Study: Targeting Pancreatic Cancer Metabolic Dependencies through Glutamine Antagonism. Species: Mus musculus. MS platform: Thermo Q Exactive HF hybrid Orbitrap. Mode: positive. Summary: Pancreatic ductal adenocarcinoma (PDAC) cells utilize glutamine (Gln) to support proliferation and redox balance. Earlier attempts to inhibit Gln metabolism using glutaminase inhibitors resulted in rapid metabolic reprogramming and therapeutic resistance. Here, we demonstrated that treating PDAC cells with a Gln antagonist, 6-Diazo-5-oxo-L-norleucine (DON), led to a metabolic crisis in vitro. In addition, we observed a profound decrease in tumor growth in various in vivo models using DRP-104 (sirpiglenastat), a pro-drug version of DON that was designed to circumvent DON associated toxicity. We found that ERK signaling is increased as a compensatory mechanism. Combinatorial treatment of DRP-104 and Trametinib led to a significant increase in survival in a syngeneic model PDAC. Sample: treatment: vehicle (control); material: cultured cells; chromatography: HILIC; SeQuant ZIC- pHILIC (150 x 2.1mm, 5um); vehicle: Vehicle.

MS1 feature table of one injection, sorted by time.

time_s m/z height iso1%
1479 87.256 3.6e4 -
1481 78.031 9.4e4 -
1481 84.964 6.5e4 -
1481 129.058 5.9e4 -
1481 594.831 5.7e4 -
1481 130.159 5.3e4 -
1481 128.712 3.7e4 -
1483 78.024 2.4e5 -
1483 236.072 1.3e5 -
1483 169.980 1.3e5 -
1483 121.932 1.1e5 -
1483 274.829 1.1e5 -
1483 866.729 8.0e4 -
1483 121.928 7.4e4 -
1483 78.016 7.1e4 -
1483 121.907 7.0e4 -
1483 209.942 5.9e4 -
1483 226.904 5.8e4 -
1483 78.043 4.6e4 -
1483 121.859 3.9e4 -
1483 168.970 3.6e4 -
1485 234.982 2.5e5 -
1485 78.023 2.3e5 -
1485 235.080 2.1e5 -
1485 274.991 2.0e5 -
1485 121.889 1.7e5 -
1485 121.910 1.7e5 -
1485 78.011 1.6e5 -
1485 129.300 1.6e5 -
1485 78.033 1.5e5 -
1485 78.022 1.2e5 -
1485 804.729 1.1e5 -
1485 168.985 1.1e5 -
1485 78.046 1.1e5 -
1485 340.996 1.0e5 -
1485 121.956 9.9e4 -
1485 771.780 9.9e4 -
1485 142.967 9.6e4 -
1485 582.338 8.1e4 -
1485 590.854 7.7e4 -
1485 824.765 7.3e4 -
1485 253.059 7.0e4 -
1485 793.765 6.8e4 -
1485 870.262 6.4e4 -
1485 436.356 6.3e4 -
1485 78.007 6.2e4 -
1485 78.045 6.0e4 -
1485 216.734 5.7e4 -
1485 301.500 5.3e4 -
1485 121.880 5.2e4 -
1485 273.921 5.1e4 -
1487 826.737 2.4e5 -
1487 928.755 2.2e5 -
1487 968.773 2.1e5 -
1487 954.684 2.0e5 -
1487 128.938 1.9e5 -
1487 769.809 1.9e5 -
1487 634.819 1.9e5 47
1487 128.902 1.8e5 -
1487 128.636 1.8e5 -
1487 643.836 1.7e5 -
1487 477.845 1.6e5 -
1487 778.828 1.6e5 -
1487 78.037 1.5e5 -
1487 129.272 1.5e5 -
1487 610.863 1.4e5 -
1487 121.916 1.4e5 -
1487 129.300 1.3e5 -
1487 78.001 1.3e5 -
1487 170.950 1.2e5 -
1487 923.681 1.1e5 -
1487 606.293 1.0e5 -
1487 813.773 1.0e5 -
1487 78.039 9.9e4 -
1487 78.009 9.4e4 -
1487 121.884 9.3e4 -
1487 78.010 8.7e4 -
1487 78.015 8.6e4 -
1487 121.886 7.9e4 -
1487 844.722 7.8e4 -
1487 152.948 7.4e4 -
1487 121.922 7.2e4 -
1487 128.935 6.9e4 -
1487 487.829 6.5e4 -
1487 758.818 6.5e4 -
1487 712.255 6.3e4 -
1487 128.991 6.0e4 -
1487 381.008 5.8e4 -
1487 689.772 5.7e4 -
1487 87.255 5.4e4 -
1487 551.338 4.8e4 -
1487 77.999 4.8e4 -
1487 185.115 4.7e4 -
1487 616.813 4.5e4 -
1487 275.074 4.3e4 -
1487 937.774 4.3e4 -
1489 678.767 2.5e5 -
1489 603.817 2.5e5 -
1489 539.845 2.4e5 -
1489 870.701 2.3e5 -
